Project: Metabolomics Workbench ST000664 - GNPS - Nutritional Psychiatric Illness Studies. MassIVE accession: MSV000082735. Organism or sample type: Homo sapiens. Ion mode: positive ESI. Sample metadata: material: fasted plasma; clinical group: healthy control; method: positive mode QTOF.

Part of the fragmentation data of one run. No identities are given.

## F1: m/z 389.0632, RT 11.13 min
-----
• 389.0619; 5
• 371.0536; 18
• 329.0113; 2
• 195.0363; 100
• 152.9891; 2
• 134.9779; 4
• 116.9685; 28
-----

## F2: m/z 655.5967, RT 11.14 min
-----
• 655.5933; 100
• 647.5736; 1
• 647.5505; 6
• 638.3199; 7
• 638.2927; 3
• 370.3555; 27
• 370.3268; 1
• 369.3508; 17
• 237.0785; 2
• 195.0399; 2
• 59.0631; 36
-----

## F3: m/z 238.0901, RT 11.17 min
-----
• 238.0864; 68
• 203.0983; 3
• 196.0394; 100
• 195.0361; 42
• 160.0014; 2
• 152.9886; 4
• 135.9811; 5
• 134.9788; 8
• 117.9714; 45
• 116.9680; 83
• 114.9531; 4
• 98.9760; 2
• 92.9358; 2
• 88.9379; 8
-----

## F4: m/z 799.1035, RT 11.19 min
-----
• 799.1032; 22
• 605.0700; 45
• 587.0652; 4
• 411.0446; 100
• 409.7356; 1
• 393.0363; 3
• 217.0170; 58
-----

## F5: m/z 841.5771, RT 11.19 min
-----
• 841.5824; 100
• 799.6062; 2
• 783.5735; 10
• 647.5584; 96
• 607.5552; 1
• 568.5621; 6
• 567.5566; 6
• 369.3428; 2
• 217.0176; 57
• 184.0722; 1
-----

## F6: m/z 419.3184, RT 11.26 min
-----
• 419.3192; 78
• 402.3400; 8
• 384.3172; 22
• 298.9449; 13
• 293.1782; 20
• 275.1681; 14
• 195.0378; 33
• 149.0231; 100
• 127.1521; 28
• 121.0290; 6
• 85.1008; 21
• 71.0879; 32
• 59.0633; 9
• 57.0779; 14
-----

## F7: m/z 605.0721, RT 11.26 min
-----
• 605.0687; 19
• 550.6328; 3
• 411.1408; 2
• 411.0452; 100
• 335.1873; 2
• 237.0838; 2
• 217.0176; 92
-----

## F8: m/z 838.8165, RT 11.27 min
-----
• 838.8160; 27
• 821.7913; 10
• 780.5696; 6
• 779.6211; 3
• 778.5822; 7
• 773.5491; 3
• 761.4924; 4
• 621.6284; 5
• 593.5868; 9
• 579.5333; 10
• 565.5498; 100
• 551.5011; 11
• 537.5182; 18
• 523.4795; 3
-----

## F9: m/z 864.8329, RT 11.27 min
-----
• 864.8269; 83
• 847.7988; 18
• 806.5796; 4
• 782.5591; 3
• 647.6252; 4
• 619.5967; 7
• 605.5471; 4
• 593.5846; 9
• 591.5688; 100
• 579.5331; 8
• 577.5143; 17
• 565.5503; 72
• 563.5357; 19
• 549.4957; 3
-----

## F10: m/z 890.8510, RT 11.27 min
-----
• 890.8442; 100
• 873.8239; 14
• 645.6153; 14
• 619.6036; 12
• 617.5822; 64
• 603.5343; 7
• 593.5845; 36
• 591.5685; 58
• 589.5518; 9
• 575.5030; 8
• 565.5518; 3
• 563.5425; 3
• 549.4904; 3
• 547.4712; 3
-----

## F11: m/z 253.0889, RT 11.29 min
-----
• 253.0899; 10
• 195.0370; 100
• 152.9885; 3
• 134.9782; 5
• 116.9688; 66
• 114.9530; 3
• 88.9374; 2
• 59.0638; 41
-----

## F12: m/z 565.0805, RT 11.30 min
-----
• 565.0787; 12
• 371.0524; 100
• 353.0455; 5
• 329.0066; 13
• 310.9951; 8
• 295.0051; 3
• 268.9488; 3
• 252.9600; 2
• 195.0357; 33
• 134.9768; 1
• 116.9671; 3
-----

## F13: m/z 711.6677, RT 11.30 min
-----
• 711.6686; 100
• 616.3615; 2
• 410.3586; 4
• 370.3510; 11
• 369.3498; 17
• 59.0628; 44
-----

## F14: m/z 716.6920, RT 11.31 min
-----
• 716.6860; 100
• 699.5805; 3
• 681.6115; 6
• 675.6041; 61
• 648.5641; 5
• 647.5576; 2
• 634.5508; 4
• 609.2604; 9
• 575.4910; 6
• 369.3549; 4
• 369.3359; 1
• 59.0635; 18
-----

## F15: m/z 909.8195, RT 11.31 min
-----
• 636.5967; 3
• 635.5934; 1
• 608.5652; 100
• 607.5625; 67
• 606.6207; 1
• 580.5368; 1
• 267.2690; 1
-----

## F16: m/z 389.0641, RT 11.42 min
-----
• 389.0644; 7
• 371.0529; 22
• 329.0091; 1
• 195.0360; 100
• 152.9890; 2
• 134.9791; 4
• 116.9683; 26
-----

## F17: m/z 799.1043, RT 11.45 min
-----
• 799.1003; 19
• 605.0723; 32
• 587.0656; 4
• 411.0452; 100
• 393.0338; 3
• 217.0173; 58
-----

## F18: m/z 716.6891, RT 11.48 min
-----
• 716.6873; 100
• 699.5934; 2
• 675.6086; 7
• 675.5799; 2
• 648.5823; 2
• 648.5565; 2
• 648.5356; 3
• 647.5864; 3
• 647.5526; 12
• 638.7500; 2
• 634.5432; 5
• 575.4925; 2
• 369.3518; 2
• 59.0632; 23
-----

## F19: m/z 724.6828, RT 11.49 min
-----
• 724.6797; 100
• 707.4904; 2
• 682.5338; 1
• 664.8920; 1
• 664.5615; 1
• 664.5164; 14
• 609.5816; 3
• 361.2801; 2
• 342.2512; 2
• 341.2285; 2
• 324.2261; 5
• 323.2232; 13
• 100.1127; 38
• 83.0912; 1
-----

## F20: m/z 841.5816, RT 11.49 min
-----
• 841.5822; 89
• 783.5715; 3
• 781.5652; 1
• 647.5545; 100
• 645.4941; 1
• 411.0499; 1
• 217.0178; 52
-----

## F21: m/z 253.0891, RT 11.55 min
-----
• 253.0917; 10
• 195.0366; 100
• 152.9885; 3
• 134.9788; 7
• 116.9687; 71
• 114.9533; 2
• 88.9367; 3
• 59.0633; 48
-----

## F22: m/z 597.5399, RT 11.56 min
-----
• 579.5268; 100
• 550.6138; 4
• 459.3405; 1
• 403.2050; 1
• 341.3014; 11
• 313.2755; 10
• 195.0304; 6
• 95.0876; 1
• 59.0608; 2
-----

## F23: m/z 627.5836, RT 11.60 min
-----
• 609.5661; 100
• 608.5678; 4
• 592.5374; 4
• 433.0175; 3
• 343.3151; 7
• 342.3067; 11
• 341.3066; 6
• 239.0152; 3
• 238.9996; 9
• 237.0846; 37
• 195.0360; 26
• 116.9706; 6
• 71.0864; 5
• 59.0628; 5
-----

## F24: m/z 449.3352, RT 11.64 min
-----
• 449.3419; 100
• 414.3084; 4
• 388.9814; 11
• 373.0631; 2
• 318.9811; 6
• 255.0997; 10
• 254.9669; 3
• 254.1009; 5
• 253.0833; 4
• 239.0014; 2
• 196.0322; 6
• 195.0364; 27
• 116.9720; 3
• 59.0625; 83
-----

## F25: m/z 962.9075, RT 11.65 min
-----
• 962.9023; 100
• 717.6651; 1
• 691.6542; 2
• 689.6386; 28
• 663.6250; 22
• 661.6053; 6
• 633.5803; 1
• 607.5583; 1
• 605.5472; 4
• 577.5153; 20
• 551.5059; 1
• 549.4878; 2
• 265.2478; 1
-----

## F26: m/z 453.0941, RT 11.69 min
-----
• 453.0929; 30
• 371.1603; 1
• 277.0782; 1
• 259.0649; 100
• 217.1052; 1
• 217.0177; 30
-----

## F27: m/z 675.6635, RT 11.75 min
-----
• 675.6625; 8
• 658.6363; 2
• 640.6256; 100
• 360.3510; 15
-----

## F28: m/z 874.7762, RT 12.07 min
-----
• 874.7800; 100
• 857.7560; 6
• 812.4676; 3
• 770.5085; 2
• 680.6157; 30
• 648.5556; 1
• 647.5455; 2
• 619.5226; 2
• 603.5314; 5
• 601.5167; 28
• 577.5167; 26
• 576.5013; 2
• 575.5016; 29
• 217.0179; 15
-----

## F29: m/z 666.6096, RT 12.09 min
-----
• 666.6146; 29
• 649.5470; 2
• 631.5361; 1
• 369.3513; 100
• 259.2368; 2
• 257.2261; 1
• 243.2120; 1
• 233.2263; 2
• 215.1767; 1
• 203.1795; 1
• 175.1519; 1
• 161.1295; 2
• 147.1161; 3
• 135.1192; 1
-----

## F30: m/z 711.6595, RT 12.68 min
-----
• 711.6552; 100
• 59.0624; 23
-----
